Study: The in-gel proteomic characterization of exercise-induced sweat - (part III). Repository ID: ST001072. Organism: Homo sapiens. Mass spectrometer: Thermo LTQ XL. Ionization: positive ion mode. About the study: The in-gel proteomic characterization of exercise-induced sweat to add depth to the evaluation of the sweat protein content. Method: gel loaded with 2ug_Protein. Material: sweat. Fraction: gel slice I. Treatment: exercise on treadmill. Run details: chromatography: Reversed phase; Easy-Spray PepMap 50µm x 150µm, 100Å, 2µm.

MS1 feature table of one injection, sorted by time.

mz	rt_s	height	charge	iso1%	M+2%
933.000	1417	7.2e4	-	-	-
1754.240	1417	6.6e4	-	-	-
1265.154	1417	6.4e4	-	-	-
650.056	1424	1.9e5	2	65	-
1473.883	1424	1.3e5	-	-	-
1683.908	1424	7.9e4	-	-	-
421.082	1424	7.4e4	-	-	-
1913.720	1424	7.1e4	-	-	-
842.507	1429	5.4e6	1	44	11
672.401	1429	2.1e6	1	29	7
472.286	1429	1.7e6	1	19	3
571.354	1429	1.0e6	1	23	-
421.757	1429	6.9e5	2	32	-
412.752	1429	2.0e5	-	-	-
385.254	1429	1.9e5	1	23	-
745.444	1429	1.8e5	-	-	-
725.428	1429	1.7e5	1	32	-
1262.559	1429	1.5e5	-	-	-
1261.859	1429	1.2e5	1	112	70
841.808	1429	1.2e5	-	-	-
1263.358	1429	1.2e5	-	-	-
1051.834	1429	1.1e5	-	-	-
368.228	1429	8.6e4	-	-	-
628.376	1429	7.6e4	-	-	-
363.218	1429	6.7e4	-	-	-
650.756	1429	6.6e4	-	-	-
808.417	1434	1.4e5	1	37	-
1305.124	1440	1.8e5	-	-	-
919.024	1440	8.1e4	-	-	-
484.973	1440	7.0e4	-	-	-
684.986	1440	6.7e4	-	-	-
821.782	1440	6.3e4	-	-	-
737.534	1448	1.1e6	-	-	-
737.333	1448	9.2e5	-	-	-
737.734	1448	8.3e5	-	-	-
864.633	1448	5.3e5	-	-	-
737.132	1448	5.2e5	1	32	-
737.935	1448	4.9e5	-	-	-
864.884	1448	4.4e5	-	-	-
921.666	1448	3.3e5	-	-	-
428.765	1448	3.1e5	2	32	-
440.031	1448	2.3e5	2	33	-
921.915	1448	1.7e5	-	-	-
921.165	1448	1.6e5	1	82	-
681.916	1448	1.3e5	-	-	-
720.083	1448	1.2e5	-	-	-
720.334	1448	1.1e5	-	-	-
1331.190	1448	9.6e4	-	-	-
960.107	1448	9.5e4	-	-	-
795.362	1448	8.9e4	-	-	-
740.337	1455	5.5e5	-	-	-
740.136	1455	4.4e5	-	-	-
740.537	1455	2.7e5	-	-	-
915.031	1455	2.3e5	1	33	-
740.738	1455	1.7e5	-	-	-
942.051	1455	1.1e5	-	-	-
925.169	1455	1.1e5	-	-	-
925.419	1455	1.0e5	-	-	-
855.397	1455	9.9e4	-	-	-
465.021	1462	4.5e5	1	14	-
473.968	1462	2.2e5	-	-	-
494.981	1462	1.1e5	-	-	-
1153.437	1470	4.6e5	1	57	30
446.019	1470	6.9e4	-	-	-
733.386	1476	8.3e6	1	41	9
743.439	1476	2.3e6	1	37	-
435.773	1476	6.4e5	2	43	-
367.197	1476	1.9e5	2	48	-
879.177	1476	1.4e5	1	32	32
359.192	1476	1.1e5	-	-	-
771.333	1476	1.0e5	-	-	-
771.433	1476	8.0e4	-	-	-
901.160	1476	8.0e4	1	49	-
948.663	1483	9.9e4	2	63	-
948.415	1483	6.6e4	-	-	-
857.131	1490	7.9e6	2	69	-
857.382	1490	7.8e6	-	-	-
856.881	1490	4.5e6	1	62	-
787.609	1490	1.8e6	-	-	-
787.358	1490	9.8e5	2	151	-
1142.506	1490	5.6e5	-	-	-
890.141	1490	2.9e5	2	75	-
874.060	1490	2.8e5	3	122	-
927.420	1490	2.7e5	-	-	-
889.890	1490	1.4e5	2	150	-
816.615	1490	1.2e5	-	-	-
856.628	1490	9.7e4	-	-	-
834.630	1490	9.2e4	-	-	-
513.312	1496	3.1e5	1	30	-
893.895	1496	2.6e5	-	-	-
893.645	1496	2.0e5	-	-	-
576.228	1496	1.7e5	-	-	-
805.334	1496	1.3e5	-	-	-
647.265	1496	1.3e5	-	-	-
1128.525	1496	1.1e5	-	-	-
505.191	1496	1.1e5	-	-	-
893.395	1496	1.0e5	-	-	-
814.402	1496	9.9e4	-	-	-
369.176	1496	8.6e4	-	-	-
383.006	1496	7.0e4	-	-	-
894.146	1496	6.6e4	-	-	-
856.377	1496	6.3e4	-	-	-
860.635	1501	3.6e6	2	72	-
860.385	1501	2.3e6	2	164	-
791.112	1501	8.0e5	2	57	-
791.363	1501	7.6e5	-	-	-
790.862	1501	4.7e5	1	46	-
878.734	1501	1.6e5	3	124	-
1146.843	1501	1.1e5	3	233	-
819.869	1501	9.5e4	2	72	-
955.104	1501	9.2e4	-	-	-
979.118	1501	8.6e4	-	-	-
931.425	1501	7.2e4	3	139	-
879.734	1501	6.9e4	-	-	-
820.120	1501	6.6e4	-	-	-
453.029	1514	8.6e4	-	-	-
475.011	1521	6.5e4	-	-	-
1139.828	1528	3.0e5	-	-	-
854.872	1528	1.7e5	-	-	-
855.122	1528	1.6e5	-	-	-
1099.699	1528	7.5e4	-	-	-
463.068	1528	6.3e4	-	-	-
1010.131	1535	1.5e5	1	36	51
993.104	1535	1.3e5	1	33	43
1015.086	1535	1.1e5	1	36	32
588.095	1543	1.1e5	1	20	-
818.881	1543	9.7e4	-	-	-
1162.127	1543	8.6e4	1	52	73
819.132	1543	7.8e4	-	-	-
861.760	1543	7.7e4	-	-	-
599.008	1543	7.3e4	-	-	-
625.964	1543	6.9e4	-	-	-
573.053	1551	1.7e6	1	19	24
595.035	1551	1.3e6	1	18	-
597.025	1551	3.4e5	1	19	-
864.138	1551	1.8e5	-	-	-
864.388	1551	1.4e5	-	-	-
566.113	1551	1.2e5	1	15	14
1014.450	1551	1.0e5	2	120	-
1167.082	1551	6.6e4	1	32	38
1021.187	1558	3.3e5	1	24	-
1021.438	1558	3.3e5	-	-	-
1021.689	1558	1.8e5	-	-	-
1021.939	1558	1.5e5	-	-	-
1020.937	1558	1.3e5	-	-	-
617.018	1558	1.3e5	-	-	-
610.999	1558	1.1e5	1	19	23
485.049	1558	1.0e5	-	-	-
626.972	1558	1.0e5	1	20	22
707.336	1566	2.7e5	3	94	-
1024.691	1566	1.6e5	1	20	-
1025.193	1566	8.9e4	-	-	-
1024.441	1566	7.7e4	2	174	-
1060.501	1566	7.6e4	2	124	-
895.129	1574	2.7e5	2	88	-
894.879	1574	1.8e5	2	156	-
688.385	1574	7.1e4	-	-	-
701.379	1574	6.6e4	-	-	-
862.125	1589	3.0e5	-	-	-
861.875	1589	2.8e5	2	64	-
1015.425	1589	1.9e5	-	-	-
1015.176	1589	1.7e5	2	81	-
1379.550	1589	1.3e5	3	199	-
1015.927	1589	8.0e4	-	-	-
1035.415	1589	7.4e4	-	-	-
1035.165	1589	7.4e4	-	-	-
864.139	1597	2.2e5	2	80	-
864.389	1597	2.1e5	-	-	-
597.812	1597	1.7e5	-	-	-
597.561	1597	1.6e5	2	75	-
1018.679	1597	1.2e5	1	29	-
863.888	1597	1.2e5	1	74	-
1019.180	1597	7.1e4	-	-	-
1018.429	1597	6.4e4	2	188	-
867.642	1605	1.1e5	2	69	-
867.892	1605	8.5e4	-	-	-
660.325	1620	1.6e6	2	69	-
703.681	1627	8.2e4	3	96	-
751.327	1627	6.3e4	1	41	-
783.410	1634	1.6e6	2	77	-
570.800	1656	1.5e5	-	-	-
1140.594	1656	1.3e5	1	56	-
663.334	1664	3.6e6	3	105	-
498.002	1664	1.8e6	-	-	-
497.752	1664	1.7e6	2	55	-
414.233	1664	2.8e5	-	-	-
702.004	1664	2.7e5	3	122	-
994.998	1664	2.6e5	-	-	-
1052.503	1664	1.5e5	2	142	-
944.517	1664	9.6e4	1	46	-
927.456	1664	8.9e4	2	79	-
409.034	1664	8.5e4	-	-	-
490.224	1664	7.3e4	-	-	-
974.932	1677	1.2e5	2	94	-
778.049	1701	2.4e5	3	139	-
550.285	1701	8.9e4	-	-	-
1006.451	1709	1.2e5	-	-	-
730.384	1718	5.1e6	2	76	-
487.258	1718	3.0e6	3	72	-
485.270	1718	1.2e6	1	22	-
